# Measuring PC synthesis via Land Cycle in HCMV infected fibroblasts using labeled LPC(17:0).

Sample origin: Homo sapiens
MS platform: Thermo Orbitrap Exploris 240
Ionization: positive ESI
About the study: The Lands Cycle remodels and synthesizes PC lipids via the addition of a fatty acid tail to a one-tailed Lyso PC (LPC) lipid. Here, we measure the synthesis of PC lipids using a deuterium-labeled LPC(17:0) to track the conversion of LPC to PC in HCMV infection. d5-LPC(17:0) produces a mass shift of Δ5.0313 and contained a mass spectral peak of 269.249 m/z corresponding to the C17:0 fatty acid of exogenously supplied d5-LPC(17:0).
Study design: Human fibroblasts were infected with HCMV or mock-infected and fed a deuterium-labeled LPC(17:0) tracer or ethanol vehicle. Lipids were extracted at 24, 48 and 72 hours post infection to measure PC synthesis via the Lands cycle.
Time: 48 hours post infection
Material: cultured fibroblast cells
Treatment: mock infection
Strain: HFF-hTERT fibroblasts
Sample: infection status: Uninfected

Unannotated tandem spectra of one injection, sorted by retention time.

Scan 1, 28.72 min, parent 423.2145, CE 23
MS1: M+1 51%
423.2142=100.0,
233.0964=9.2,
78.5141=7.7,
70.3028=7.2,
66.5559=8.1,
61.5661=7.4

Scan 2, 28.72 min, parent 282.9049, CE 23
73.0224=100.0,
55.9761=93.9

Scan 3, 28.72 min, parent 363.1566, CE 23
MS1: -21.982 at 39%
363.1566=100.0,
271.8693=13.3,
270.2109=13.6,
233.0548=22.8,
202.0893=20.4,
191.1823=13.5

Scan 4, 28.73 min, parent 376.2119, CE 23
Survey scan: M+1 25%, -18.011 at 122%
228.9653=95.3,
219.2392=46.7,
202.0895=100.0,
165.9541=43.7,
153.1983=49.3,
110.9081=45.3

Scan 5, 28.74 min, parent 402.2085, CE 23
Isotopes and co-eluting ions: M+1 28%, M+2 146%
202.0894=100.0,
99.9972=53.1,
70.0924=44.8

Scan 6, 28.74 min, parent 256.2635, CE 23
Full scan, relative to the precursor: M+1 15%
256.2634=100.0,
228.9628=1.8

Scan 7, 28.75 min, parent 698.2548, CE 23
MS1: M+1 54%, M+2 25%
514.6230=86.6,
295.1025=98.2,
246.2714=62.1,
244.7982=66.7,
228.9667=100.0,
221.0849=71.7

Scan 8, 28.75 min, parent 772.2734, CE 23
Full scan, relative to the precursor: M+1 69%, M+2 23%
731.2424=84.7,
186.0301=90.6,
117.9763=89.6,
92.0333=82.1,
80.9480=100.0

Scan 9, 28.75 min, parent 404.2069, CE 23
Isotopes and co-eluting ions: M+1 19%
332.6543=91.7,
220.9743=97.3,
200.8501=88.6,
72.8753=92.8,
59.0691=100.0

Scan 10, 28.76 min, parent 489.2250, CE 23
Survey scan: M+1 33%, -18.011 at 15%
489.2250=100.0,
418.9921=7.2,
365.9185=6.6,
322.6964=5.6,
197.8628=5.7,
127.8572=6.6,
100.1311=5.4,
81.9727=6.1

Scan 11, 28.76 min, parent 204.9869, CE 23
204.9868=100.0,
197.0822=13.6,
88.9781=19.6

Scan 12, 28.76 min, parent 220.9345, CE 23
202.0894=43.7,
130.9425=19.9,
115.9185=21.9,
100.0519=24.6,
90.9765=100.0,
57.0392=20.1,
54.9206=20.7,
54.0548=25.2

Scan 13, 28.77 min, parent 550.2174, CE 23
314.9581=100.0,
277.3456=94.2,
258.0538=87.1,
129.1390=85.8

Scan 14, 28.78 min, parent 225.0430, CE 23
225.0432=100.0,
114.9265=37.3,
77.9026=45.1,
55.0575=34.5

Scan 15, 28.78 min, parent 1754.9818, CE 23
968.7507=91.7,
618.4375=84.6,
478.2684=79.8,
418.6313=97.3,
383.9171=76.0,
320.1951=83.9,
289.9610=100.0,
257.1158=91.7,
194.8059=85.2,
194.3219=80.0,
190.7606=83.5

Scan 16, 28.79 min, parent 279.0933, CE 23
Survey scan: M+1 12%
279.0929=100.0,
267.1776=6.8,
255.3210=7.1,
239.9870=7.6,
116.9844=6.8,
65.0413=7.3,
56.9466=6.7

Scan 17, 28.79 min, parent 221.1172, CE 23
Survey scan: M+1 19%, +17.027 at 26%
221.1171=100.0,
90.9766=44.9

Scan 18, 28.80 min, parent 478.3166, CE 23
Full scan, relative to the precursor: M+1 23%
405.9131=93.8,
314.3470=91.7,
139.0916=87.7,
114.8491=92.0,
70.0234=79.1,
59.9436=74.4,
57.9583=100.0,
53.0222=79.9

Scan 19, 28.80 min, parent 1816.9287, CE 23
1721.0420=100.0,
905.1767=76.7,
699.3786=65.5,
366.7071=71.2,
228.5546=66.2,
220.6509=66.7,
186.9115=78.6,
182.8107=64.4,
179.0833=66.3

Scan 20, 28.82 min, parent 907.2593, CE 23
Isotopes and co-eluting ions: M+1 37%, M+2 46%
666.7756=65.4,
638.0204=67.5,
505.8287=74.9,
275.7941=61.0,
202.0893=100.0,
191.0901=69.2,
159.9376=64.1,
137.8901=60.2,
128.8444=80.8

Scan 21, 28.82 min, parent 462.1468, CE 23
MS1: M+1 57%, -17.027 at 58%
454.1762=45.2,
389.3456=53.0,
367.4276=46.0,
337.3676=43.3,
248.0113=44.0,
243.1712=47.4,
228.9657=100.0,
180.8489=44.7,
178.8665=45.4

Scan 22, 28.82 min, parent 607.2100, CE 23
493.6872=47.7,
339.1743=48.8,
326.9424=45.0,
275.9148=49.5,
228.9655=51.4,
202.0893=100.0,
129.9756=45.9,
88.0993=52.2

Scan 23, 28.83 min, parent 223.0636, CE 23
223.0629=100.0,
202.0893=30.6,
158.9688=18.0,
133.8804=14.2,
106.1289=17.2

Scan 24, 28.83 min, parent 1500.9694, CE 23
1232.2178=54.2,
1126.5472=53.4,
699.8146=54.0,
590.8928=54.6,
348.1101=55.5,
344.8345=51.3,
316.7036=55.9,
250.8804=56.4,
249.6749=54.0,
202.0892=100.0,
193.6253=58.9

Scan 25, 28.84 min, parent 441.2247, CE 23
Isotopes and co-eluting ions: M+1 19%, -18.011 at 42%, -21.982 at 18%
441.2245=100.0,
425.3288=3.5,
296.8589=4.0,
228.9657=5.5,
195.9546=3.9,
168.8537=3.5,
83.0826=3.3

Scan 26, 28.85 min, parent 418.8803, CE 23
121.2087=100.0,
111.5642=88.5,
104.6980=82.4,
103.3202=96.2,
86.4494=84.5,
83.6575=88.6,
70.2687=91.7

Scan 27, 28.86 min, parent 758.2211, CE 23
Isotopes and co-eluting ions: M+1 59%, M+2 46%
758.2213=6.7,
743.4067=5.6,
664.3624=5.4,
631.8676=7.5,
624.2522=5.9,
503.1060=69.9,
429.0890=71.0,
423.8679=5.2,
415.0368=46.2,
359.0282=30.6,
355.0695=43.2,
341.0178=10.7,
324.2184=5.2,
299.0615=100.0,
295.1015=6.4,
281.0504=36.3,
239.0952=17.7,
228.9639=9.6,
221.0844=24.6,
197.1628=5.4,
167.0557=5.0,
161.1908=5.6,
158.9250=5.7,
149.0450=14.5,
88.9782=8.8,
88.9319=6.5,
80.9479=5.9

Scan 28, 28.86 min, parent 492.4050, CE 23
412.8590=45.6,
322.3660=44.6,
228.9653=85.3,
202.0891=100.0,
150.0961=42.4,
141.9310=50.5

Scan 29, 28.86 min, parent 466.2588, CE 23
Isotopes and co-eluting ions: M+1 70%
321.1117=69.5,
277.0577=81.6,
231.2584=70.2,
228.9648=100.0,
143.0011=68.3

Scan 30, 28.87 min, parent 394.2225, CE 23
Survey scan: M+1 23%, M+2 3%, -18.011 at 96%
268.3206=52.3,
247.2652=57.4,
228.9746=60.5,
228.9613=97.4,
202.0894=100.0,
201.8275=45.5,
132.1262=56.9,
117.0883=53.1,
83.9153=47.4

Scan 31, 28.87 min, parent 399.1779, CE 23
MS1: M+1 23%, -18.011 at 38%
399.1778=100.0,
276.5386=2.5,
259.8145=2.2,
130.2900=2.1,
116.7408=2.1,
110.1585=2.2,
109.4318=2.6,
88.7018=2.2,
85.9198=2.3,
85.5879=2.3,
70.2872=2.6,
52.5035=2.6

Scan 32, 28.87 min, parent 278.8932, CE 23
202.0894=100.0,
146.9322=52.6,
110.1401=51.8,
77.0870=45.8,
77.0690=50.9

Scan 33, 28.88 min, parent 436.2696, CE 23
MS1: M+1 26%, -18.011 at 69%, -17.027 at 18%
421.8954=27.6,
402.8107=31.5,
339.2450=27.3,
228.9670=100.0,
228.9529=32.1,
205.1825=26.2,
143.1254=24.6,
83.0494=22.6,
62.0055=26.8,
61.0309=26.7

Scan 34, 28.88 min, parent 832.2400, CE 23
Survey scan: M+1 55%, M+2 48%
603.6521=8.3,
528.0118=8.0,
503.1067=11.1,
497.7659=8.2,
482.7768=7.2,
448.6779=7.7,
429.0877=14.6,
415.0376=13.6,
374.7714=7.1,
359.0293=12.0,
355.0696=100.0,
299.0616=31.7,
281.0520=21.3,
277.0222=6.9,
239.0953=7.0,
228.9707=8.7,
221.0849=9.9,
201.0704=7.4,
135.0962=8.5,
135.0498=7.7,
101.0968=6.8

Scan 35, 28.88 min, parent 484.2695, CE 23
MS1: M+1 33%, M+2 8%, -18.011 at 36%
484.2751=86.8,
352.3128=56.3,
311.9151=46.9,
294.1611=50.1,
238.9111=48.6,
228.9636=64.3,
202.0894=100.0,
163.1797=48.1,
130.8781=51.0,
96.9547=49.6,
58.9116=48.1

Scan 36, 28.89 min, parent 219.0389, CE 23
219.0386=100.0,
216.8635=18.4,
213.8541=17.8,
66.0672=17.7

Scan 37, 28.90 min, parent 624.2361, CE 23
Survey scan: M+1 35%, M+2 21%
471.1801=16.9,
444.7203=13.4,
384.3455=18.6,
359.1552=18.4,
304.1263=13.9,
265.9036=14.6,
260.1592=14.3,
228.9649=25.9,
203.0840=22.3,
202.0779=100.0,
155.9221=16.9,
101.0516=17.1

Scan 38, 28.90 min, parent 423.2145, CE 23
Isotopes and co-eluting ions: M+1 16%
423.2140=100.0,
228.9706=13.9,
202.0779=46.0,
112.9152=8.0

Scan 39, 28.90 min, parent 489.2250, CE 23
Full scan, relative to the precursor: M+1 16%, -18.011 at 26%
398.0140=16.3,
286.1062=18.0,
221.7408=17.4,
202.0775=100.0

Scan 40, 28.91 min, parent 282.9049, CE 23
205.0651=21.3,
203.0869=15.0,
202.0778=100.0,
179.1525=18.5

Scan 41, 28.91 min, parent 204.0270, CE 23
204.0270=100.0,
202.0775=83.4,
121.0197=13.0,
119.0526=11.8,
88.8865=13.2,
87.9817=19.3

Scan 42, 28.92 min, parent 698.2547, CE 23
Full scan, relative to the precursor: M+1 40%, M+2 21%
385.0070=15.4,
368.0691=16.8,
245.2786=14.3,
239.0958=16.1,
202.0777=100.0,
128.8690=14.1,
81.9464=18.6,
76.0126=17.4

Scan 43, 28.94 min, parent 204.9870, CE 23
204.9869=100.0,
203.0852=71.1,
88.9783=16.0,
68.0785=9.1

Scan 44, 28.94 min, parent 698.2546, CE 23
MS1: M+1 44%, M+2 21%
554.0874=100.0,
526.3419=94.9,
141.7954=81.3,
126.2694=85.1,
88.9780=95.6,
76.6239=86.2

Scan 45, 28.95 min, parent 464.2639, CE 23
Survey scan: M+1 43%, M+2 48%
270.1181=51.0,
228.9733=100.0,
228.9607=97.7,
219.8663=57.0,
58.9097=58.9

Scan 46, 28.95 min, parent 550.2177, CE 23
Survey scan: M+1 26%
511.4122=95.4,
448.8771=97.4,
445.0083=97.9,
313.9117=100.0,
235.7701=90.8,
228.9620=96.4,
95.0994=91.1,
71.9243=96.4

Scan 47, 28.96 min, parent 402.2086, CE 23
204.0277=100.0,
181.2137=95.7,
136.1751=86.0,
110.0815=80.7,
86.0389=72.0,
76.0798=87.8,
71.9516=81.3

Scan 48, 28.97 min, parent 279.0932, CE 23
279.0932=100.0,
228.9636=8.3,
184.7906=7.7,
176.8334=6.5,
136.8750=6.6,
131.8447=6.8,
69.0290=6.5

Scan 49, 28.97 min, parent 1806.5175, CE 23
1372.4080=13.7,
1372.1721=11.5,
651.8878=12.7,
337.6833=13.6,
276.0955=12.7,
228.9662=100.0

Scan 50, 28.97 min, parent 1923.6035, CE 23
1138.3992=95.5,
458.1238=91.4,
206.0894=98.4,
172.4003=91.8,
158.2423=100.0

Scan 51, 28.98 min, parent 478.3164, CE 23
475.9642=81.9,
448.8318=100.0,
324.3966=78.9,
269.0894=89.8,
249.8331=84.7,
142.8929=95.6,
131.0101=93.9,
85.0046=82.9,
79.8880=78.5,
65.9678=83.9,
52.9893=82.1
